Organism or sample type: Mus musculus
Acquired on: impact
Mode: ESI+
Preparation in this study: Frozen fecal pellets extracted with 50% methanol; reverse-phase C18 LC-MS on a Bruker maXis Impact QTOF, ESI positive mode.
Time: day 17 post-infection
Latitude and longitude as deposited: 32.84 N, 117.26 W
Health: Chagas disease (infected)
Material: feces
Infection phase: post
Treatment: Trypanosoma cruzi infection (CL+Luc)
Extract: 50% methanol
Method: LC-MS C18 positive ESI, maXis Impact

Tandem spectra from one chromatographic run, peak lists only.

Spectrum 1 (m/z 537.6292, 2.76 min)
[162.059,100] / [163.062,10] / [190.053,31] / [208.064,63] / [209.068,7]
[236.042,5] / [246.010,7] / [264.021,21] / [282.031,49] / [283.036,5]
[300.041,8] / [328.038,6] / [453.062,70] / [454.064,17] / [471.072,27]
[472.077,6]

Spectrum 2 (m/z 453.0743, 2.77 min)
[72.087,6] / [86.102,52] / [120.084,4] / [129.106,6] / [132.107,9]
[150.063,4] / [162.059,39] / [190.053,6] / [199.185,6] / [202.020,5]
[208.063,16] / [238.039,5] / [245.189,100] / [246.015,12] / [246.193,18]
[249.129,5] / [256.054,7] / [264.020,17] / [282.032,48] / [283.033,5]
[300.040,8] / [451.255,5]

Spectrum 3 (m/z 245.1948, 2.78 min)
[69.076,5] / [86.102,54] / [87.105,4] / [116.052,8] / [129.107,4]
[134.065,10] / [144.049,12] / [162.060,100] / [174.028,6] / [184.013,4]
[192.038,7] / [202.023,12] / [208.033,5] / [210.049,20] / [220.031,12]
[226.042,5] / [228.057,16] / [236.025,5] / [238.043,24]

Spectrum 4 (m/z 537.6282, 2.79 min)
[162.059,100] / [163.063,11] / [187.148,4] / [190.054,35] / [208.064,53]
[209.066,6] / [236.043,4] / [246.011,5] / [264.022,16] / [282.032,51]
[283.032,6] / [300.042,8] / [328.039,8] / [453.063,63] / [454.066,15]
[471.074,21] / [472.078,5]

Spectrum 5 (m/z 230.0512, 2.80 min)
[84.087,11] / [86.102,10] / [105.049,8] / [110.076,7] / [117.064,6]
[118.070,7] / [120.085,6] / [129.106,9] / [130.069,23] / [143.077,43]
[144.082,20] / [146.063,10] / [154.069,15] / [156.086,20] / [157.093,15]
[158.101,100] / [159.103,10] / [162.060,16] / [167.077,10] / [168.085,18]
[169.091,19] / [212.042,9]

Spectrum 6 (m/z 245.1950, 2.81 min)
[69.076,6] / [84.086,8] / [86.102,100] / [87.105,5] / [116.054,4]
[129.107,5] / [132.106,4] / [134.064,6] / [144.048,6] / [162.059,42]
[192.038,5] / [202.020,4] / [210.048,11] / [220.034,12] / [228.057,7]
[236.027,4] / [238.043,10]

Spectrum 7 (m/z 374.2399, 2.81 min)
[70.070,6] / [84.086,16] / [86.101,100] / [110.076,16] / [116.074,9]
[120.086,8] / [129.106,14] / [130.053,6] / [130.091,8] / [136.081,7]
[147.115,6] / [148.064,23] / [156.080,10] / [162.059,13] / [170.085,6]
[196.065,8] / [196.145,6] / [197.132,6] / [199.186,34] / [227.179,13]
[261.148,31] / [262.151,6]

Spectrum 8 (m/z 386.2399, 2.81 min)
[70.071,5] / [72.088,7] / [83.066,6] / [84.087,6] / [86.101,5]
[95.065,13] / [110.076,100] / [111.080,5] / [120.086,4] / [129.106,9]
[130.091,4] / [136.080,6] / [147.117,4] / [156.082,64] / [162.060,8]
[171.153,4] / [322.216,4] / [338.212,4] / [340.226,85] / [341.226,23]
[342.239,10] / [384.212,4]

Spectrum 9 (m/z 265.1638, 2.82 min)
[70.071,9] / [72.086,10] / [84.086,35] / [91.056,8] / [103.060,19]
[110.077,19] / [120.085,100] / [121.088,9] / [128.076,15] / [129.106,11]
[145.033,48] / [162.059,19] / [174.029,10] / [177.058,65] / [178.063,12]
[188.039,10] / [201.059,17] / [203.048,9] / [220.033,9] / [221.169,9]
[238.042,15] / [263.073,8]

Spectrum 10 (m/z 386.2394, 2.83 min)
[70.071,4] / [83.067,5] / [84.087,8] / [86.102,5] / [95.065,8]
[110.076,100] / [111.080,6] / [112.091,12] / [129.109,4] / [130.093,4]
[136.079,5] / [156.081,64] / [162.060,8] / [340.226,76] / [341.224,19]
[342.239,11] / [384.215,6]

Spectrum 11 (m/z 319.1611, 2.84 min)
[86.101,5] / [110.076,5] / [129.107,5] / [132.049,5] / [150.059,7]
[151.128,9] / [162.059,4] / [173.132,4] / [187.091,5] / [211.090,7]
[231.080,25] / [233.143,9] / [235.185,4] / [257.106,5] / [259.123,35]
[260.123,4] / [277.133,100] / [278.135,13] / [278.227,10] / [284.119,14]
[302.127,35] / [303.132,6]

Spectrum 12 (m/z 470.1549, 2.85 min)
[86.101,8] / [110.076,5] / [116.076,5] / [120.049,8] / [129.106,8]
[136.080,7] / [156.082,4] / [162.059,20] / [176.061,25] / [185.099,4]
[208.061,5] / [239.117,6] / [263.142,5] / [265.083,6] / [295.097,100]
[296.100,20] / [313.110,9] / [323.094,5] / [341.101,6]

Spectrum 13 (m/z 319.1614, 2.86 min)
[84.086,5] / [86.101,8] / [110.075,5] / [132.049,8] / [140.087,5]
[150.059,4] / [151.127,15] / [173.133,5] / [230.096,4] / [231.080,29]
[233.142,11] / [235.185,9] / [259.123,32] / [260.126,6] / [276.210,5]
[277.133,100] / [278.134,11] / [278.226,14] / [280.203,6] / [284.119,16]
[302.129,36] / [303.133,5]

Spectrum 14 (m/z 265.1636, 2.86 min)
[70.071,5] / [72.087,13] / [84.086,4] / [103.059,14] / [110.076,9]
[116.075,17] / [117.037,9] / [120.085,100] / [121.089,8] / [129.107,5]
[145.033,26] / [149.065,8] / [166.088,4] / [177.059,37] / [203.048,7]
[221.060,14] / [221.170,5] / [247.074,7]

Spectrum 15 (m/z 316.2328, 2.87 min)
[72.087,18] / [84.087,7] / [86.101,24] / [110.076,10] / [112.091,4]
[129.106,6] / [132.048,6] / [150.060,6] / [162.060,4] / [171.153,19]
[173.132,11] / [231.080,28] / [233.143,10] / [259.123,32] / [277.133,100]
[284.117,16] / [302.127,29]

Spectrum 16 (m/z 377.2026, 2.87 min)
[84.087,10] / [86.101,17] / [99.049,9] / [110.075,12] / [116.076,22]
[117.059,29] / [120.085,40] / [129.107,12] / [130.055,31] / [130.090,10]
[136.081,20] / [156.079,13] / [171.152,10] / [188.094,10] / [190.114,10]
[200.096,25] / [202.111,14] / [216.091,22] / [218.106,100] / [234.127,39]
[246.098,10] / [279.136,11]

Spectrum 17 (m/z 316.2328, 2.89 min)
[72.086,11] / [86.102,8] / [132.048,5] / [150.059,4] / [171.153,13]
[173.133,8] / [187.091,4] / [230.097,5] / [231.080,26] / [233.143,8]
[259.122,34] / [277.133,100] / [284.118,16] / [302.127,33]

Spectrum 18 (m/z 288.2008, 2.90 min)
[72.087,29] / [84.087,19] / [86.102,92] / [91.058,7] / [102.058,7]
[110.076,10] / [111.061,10] / [112.082,9] / [116.075,60] / [120.086,12]
[129.106,70] / [130.069,7] / [132.107,11] / [136.082,7] / [143.122,100]
[144.126,6] / [147.118,7] / [156.083,10] / [162.058,6] / [215.107,7]
[217.109,35] / [286.107,8]

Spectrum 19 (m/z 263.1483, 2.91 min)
[70.071,5] / [103.059,12] / [116.075,21] / [120.085,100] / [121.089,7]
[177.070,5] / [221.060,6]

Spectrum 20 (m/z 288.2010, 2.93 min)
[70.072,24] / [72.086,37] / [84.086,24] / [86.101,88] / [110.076,25]
[116.074,92] / [117.076,9] / [120.085,34] / [129.106,100] / [130.070,11]
[130.091,15] / [130.126,18] / [136.080,15] / [143.122,71] / [144.087,9]
[145.070,12] / [146.068,9] / [156.085,15] / [158.099,10] / [214.094,10]
[215.105,14] / [217.109,70]

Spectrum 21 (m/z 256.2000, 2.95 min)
[94.071,4] / [122.100,4] / [218.157,4] / [220.174,61] / [221.176,7]
[238.184,100] / [239.187,14]

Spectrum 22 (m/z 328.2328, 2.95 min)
[70.071,14] / [72.086,12] / [84.085,6] / [86.102,50] / [104.054,6]
[105.062,31] / [110.076,18] / [116.075,43] / [120.085,50] / [121.088,7]
[123.049,7] / [129.108,8] / [132.049,100] / [133.054,11] / [136.079,10]
[137.050,6] / [173.132,6] / [185.169,26] / [216.116,11] / [229.160,5]
[244.112,42] / [313.095,6]

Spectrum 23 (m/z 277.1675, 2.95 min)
[61.017,9] / [70.072,56] / [84.050,7] / [84.085,27] / [86.103,13]
[91.059,7] / [110.076,24] / [118.073,100] / [120.086,26] / [127.127,8]
[129.106,24] / [130.070,10] / [132.086,7] / [136.079,15] / [146.029,7]
[147.050,8] / [147.117,7] / [173.029,9] / [184.080,7] / [203.123,9]
[212.073,18] / [221.134,7]

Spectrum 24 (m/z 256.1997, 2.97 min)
[108.086,6] / [192.179,4] / [220.174,65] / [221.177,8] / [238.184,100]
[239.187,11]

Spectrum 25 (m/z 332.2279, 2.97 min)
[72.086,7] / [74.066,5] / [84.086,7] / [86.102,8] / [101.076,9]
[105.062,14] / [110.102,4] / [120.086,5] / [128.112,21] / [129.107,10]
[132.049,63] / [133.053,5] / [155.123,4] / [173.133,100] / [174.136,6]
[188.074,4] / [201.127,5] / [216.117,8] / [244.111,25] / [330.124,32]

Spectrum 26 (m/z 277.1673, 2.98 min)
[61.019,8] / [70.071,41] / [84.050,4] / [84.086,10] / [86.102,12]
[110.078,15] / [118.073,100] / [119.078,6] / [120.085,28] / [129.108,12]
[130.092,5] / [136.081,5] / [146.031,4] / [146.064,6] / [152.082,5]
[155.123,9] / [173.027,6] / [184.076,4] / [191.038,5] / [212.074,8]
[216.162,8]

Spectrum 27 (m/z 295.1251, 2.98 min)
[84.049,5] / [84.086,17] / [86.101,13] / [91.060,7] / [102.096,5]
[103.059,8] / [107.055,5] / [110.075,13] / [119.041,7] / [120.084,25]
[121.068,6] / [129.106,20] / [130.089,8] / [136.067,100] / [137.066,9]
[147.118,10] / [149.062,5] / [162.046,44] / [163.045,6] / [183.117,9]
[202.112,8] / [293.198,5]

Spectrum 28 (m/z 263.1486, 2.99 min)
[70.071,7] / [103.059,13] / [116.075,24] / [120.085,100] / [121.089,10]

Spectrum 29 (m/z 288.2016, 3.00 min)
[72.087,38] / [84.085,6] / [86.101,22] / [110.076,5] / [116.075,5]
[120.085,4] / [129.107,100] / [130.109,5] / [132.107,7] / [143.123,13]
[157.100,6] / [170.101,19] / [180.086,4] / [216.105,7]

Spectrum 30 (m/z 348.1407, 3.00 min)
[86.101,13] / [105.063,10] / [110.075,6] / [120.086,5] / [129.107,9]
[132.049,60] / [133.053,8] / [146.064,4] / [155.085,7] / [173.132,7]
[176.075,7] / [187.111,9] / [188.097,11] / [216.117,6] / [244.111,45]
[248.142,10] / [313.094,9] / [329.114,8] / [330.122,100] / [331.121,14]
